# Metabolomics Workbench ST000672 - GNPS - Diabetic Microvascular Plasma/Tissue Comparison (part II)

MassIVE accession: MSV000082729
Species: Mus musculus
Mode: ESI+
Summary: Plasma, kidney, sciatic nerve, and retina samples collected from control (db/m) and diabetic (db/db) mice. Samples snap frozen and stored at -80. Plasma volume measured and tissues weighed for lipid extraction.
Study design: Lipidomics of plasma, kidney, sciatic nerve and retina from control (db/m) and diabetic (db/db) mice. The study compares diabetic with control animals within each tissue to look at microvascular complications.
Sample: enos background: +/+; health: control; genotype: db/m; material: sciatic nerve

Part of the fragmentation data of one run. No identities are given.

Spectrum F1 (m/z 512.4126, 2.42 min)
89.0631/3% 133.0851/7% 177.1083/5% 185.0808/2% 221.1409/3% 283.1742/2% 321.2129/7% 327.2023/43% 452.2756/1% 469.2718/8% 494.3343/2% 495.3742/3% 495.3900/8% 512.4161/100%

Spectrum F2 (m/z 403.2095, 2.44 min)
59.0679/2% 88.1164/3% 100.1117/1% 321.2019/10% 343.2282/4% 386.3103/1% 403.2130/100%

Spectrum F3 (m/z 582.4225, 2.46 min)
184.0731/11% 506.3623/7% 524.3723/100% 582.4254/15%

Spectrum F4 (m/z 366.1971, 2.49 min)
88.1134/34% 181.0512/4% 201.0452/11% 223.1066/4% 279.0936/100% 306.2404/5% 324.1918/4% 348.2882/5% 349.3077/6%

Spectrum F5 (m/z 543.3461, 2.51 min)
104.1070/5% 387.2040/1% 395.1790/6% 395.2046/4% 439.1908/1% 483.1894/6% 499.1954/2% 506.3683/2% 525.3403/2% 526.4278/2% 543.3511/100%

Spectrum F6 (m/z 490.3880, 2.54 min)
83.0859/6% 88.1155/11% 100.1138/41% 101.0648/2% 129.0485/2% 135.1227/3% 275.2801/2% 283.1940/3% 295.1944/5% 310.2119/2% 318.3128/7% 318.3281/6% 326.0267/2% 336.3221/9% 370.1920/2% 391.2823/8% 416.2922/5% 430.2429/1% 430.2599/3% 430.2723/2% 449.3496/2% 455.3578/3% 472.3159/3% 472.3558/1% 473.3379/1% 473.4024/1% 490.3867/100%

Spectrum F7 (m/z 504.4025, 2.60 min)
67.0575/1% 85.0294/1% 88.1135/1% 95.0844/1% 100.1143/1% 121.1008/1% 253.1559/1% 327.2600/1% 341.3055/4% 359.3210/1% 383.9959/1% 384.1964/1% 407.3331/1% 421.2308/1% 424.3746/1% 443.2471/4% 461.2222/1% 461.2627/14% 469.3555/5% 487.2855/1% 487.3463/1% 502.7856/1% 504.4055/100%

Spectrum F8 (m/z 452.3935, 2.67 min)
88.1142/4% 89.0613/6% 133.0842/3% 149.0231/2% 239.1496/26% 280.3014/4% 332.2523/4% 353.3177/4% 365.2148/2% 392.1710/5% 393.2978/2% 417.2387/2% 417.3337/5% 434.2925/3% 435.2102/4% 435.3683/47% 452.3878/100%

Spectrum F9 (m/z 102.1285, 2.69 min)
58.0674/2% 60.0479/57% 60.0846/33% 102.1300/100%

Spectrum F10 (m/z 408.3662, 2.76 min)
71.0895/4% 88.1127/3% 89.0605/4% 113.1331/4% 127.0829/3% 133.0813/5% 149.0234/100% 167.0345/12% 195.1220/18% 261.1617/4% 279.1527/6% 279.1796/4% 325.1864/4% 366.2017/4% 391.2847/62% 391.3400/43% 408.3654/23%

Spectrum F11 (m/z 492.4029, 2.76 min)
86.0937/4% 88.1137/12% 102.1291/70% 125.0019/5% 163.0159/12% 251.0469/16% 307.1083/31% 320.3313/10% 325.2176/9% 338.3448/10% 363.1736/78% 383.0289/4% 383.0710/3% 411.0896/5% 419.2368/46% 433.2717/29% 434.2632/4% 474.3320/10% 475.2991/100% 492.4037/50%

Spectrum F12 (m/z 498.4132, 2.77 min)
216.0636/6% 294.3163/18% 312.3262/9% 336.3245/3% 372.9714/9% 448.3194/7% 466.3297/57% 498.4140/100%

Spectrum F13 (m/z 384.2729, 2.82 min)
81.0733/5% 88.1151/100% 89.0594/22% 100.1045/11% 100.1143/11% 121.0629/28% 227.1313/26% 240.1909/36% 255.1198/90% 288.9382/78% 307.1946/30% 331.3069/10% 349.3033/21% 366.3344/33% 367.2818/44%

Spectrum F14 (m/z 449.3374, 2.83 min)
59.0655/100% 88.1132/8% 295.3203/33%

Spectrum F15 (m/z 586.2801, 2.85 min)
243.9665/15% 445.2600/4% 488.3208/6% 498.3821/6% 499.3898/14% 525.2241/100% 526.2540/82% 586.2764/99%

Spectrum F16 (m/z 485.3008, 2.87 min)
59.0618/4% 100.1137/11% 102.1255/1% 118.9191/1% 136.9301/9% 162.9516/3% 192.9561/6% 290.9404/3% 294.3101/14% 312.3280/16% 443.2020/4% 443.2287/10% 448.2502/6% 448.3085/10% 461.2269/2% 461.2393/12% 466.3315/11% 485.3043/100%

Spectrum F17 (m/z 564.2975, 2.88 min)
161.9627/4% 443.2220/63% 461.2324/7% 504.2780/100% 564.2996/38%

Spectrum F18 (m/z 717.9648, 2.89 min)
294.3137/16% 312.3247/9% 443.2288/4% 448.3169/25% 461.2479/6% 466.3304/100% 467.3412/9% 504.2827/4% 597.2258/13% 602.4965/3% 603.5414/9% 615.2417/20% 658.2858/7% 717.9627/49%

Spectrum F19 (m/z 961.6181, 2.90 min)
59.0615/2% 427.2498/1% 445.2648/14% 445.2834/4% 466.3283/16% 467.3272/2% 488.3094/42% 488.3413/3% 495.3199/5% 496.3158/5% 496.3417/17% 504.2740/1% 588.2056/3% 658.2786/6% 869.4569/16% 908.5123/4% 908.5569/3% 909.5569/3% 926.5753/4% 930.5440/3% 931.3718/2% 961.6212/100%

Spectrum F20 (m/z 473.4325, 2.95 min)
88.0783/3% 88.1135/86% 413.2750/6% 430.3013/8% 473.4318/100%

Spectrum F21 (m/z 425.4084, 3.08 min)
80.9510/5% 88.1145/6% 100.1137/11% 169.0249/3% 239.1467/10% 240.1480/6% 309.3052/5% 310.2169/3% 323.2276/27% 324.2286/100% 326.3082/10% 338.2148/4% 342.2440/6% 343.1967/10% 365.2527/6% 365.2671/7% 367.2823/16% 384.2216/5% 384.2395/4% 384.2852/4% 408.3373/8%

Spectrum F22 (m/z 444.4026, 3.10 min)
59.0639/8% 100.1126/21% 309.2117/8% 310.2149/40% 315.1813/6% 323.2263/29% 324.2280/100% 342.2431/3% 383.2475/5% 384.2486/15% 384.2796/8% 426.3729/9% 427.3050/6% 427.3834/4%

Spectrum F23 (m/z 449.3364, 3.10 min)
59.0633/31% 104.9973/6% 315.2274/3% 350.3354/3% 367.2821/82% 376.3116/5% 376.3230/9% 389.2572/38% 405.2691/4% 407.2735/4% 449.3398/100%

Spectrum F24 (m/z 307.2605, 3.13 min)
179.1629/21% 187.0190/10% 205.1117/7% 223.1348/31% 224.1712/57% 247.1065/32% 247.1353/32% 265.1302/100% 265.1575/25% 265.1690/17% 305.2251/63%

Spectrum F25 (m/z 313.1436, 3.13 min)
91.0558/82% 149.0238/100% 157.0991/4% 184.1028/3% 205.0858/39% 212.1026/4% 212.1345/3% 226.1599/3% 239.0673/18% 278.2466/5% 296.1897/4% 296.2384/5% 313.1476/68%

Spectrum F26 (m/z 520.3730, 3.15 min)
83.0866/3% 100.1128/6% 184.0760/2% 309.2874/4% 340.1956/3% 401.3696/3% 419.2182/2% 461.2795/8% 520.3710/100%

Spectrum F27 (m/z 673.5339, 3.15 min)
329.2424/100% 367.2819/19% 389.2618/9% 613.5063/19% 673.5348/76%

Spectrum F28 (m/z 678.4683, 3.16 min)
124.9982/1% 184.0743/19% 334.1596/2% 334.3328/22% 350.3105/1% 351.3058/3% 618.1835/1% 660.5018/5% 660.5381/1% 661.4489/1% 676.3164/2% 678.4697/100%

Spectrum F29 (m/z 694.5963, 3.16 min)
350.3043/100% 367.2829/12% 579.5327/5% 694.5907/22%

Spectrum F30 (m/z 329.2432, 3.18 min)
62.0616/2% 80.9758/1% 95.0849/1% 98.9846/14% 100.9861/1% 102.1287/1% 109.1047/1% 174.9915/6% 176.9902/3% 183.0657/1% 250.9994/3% 252.9976/11% 270.1456/2% 294.2084/2% 311.1784/1% 311.2134/1% 311.3059/2% 311.3250/1% 312.3005/7% 329.2422/100%
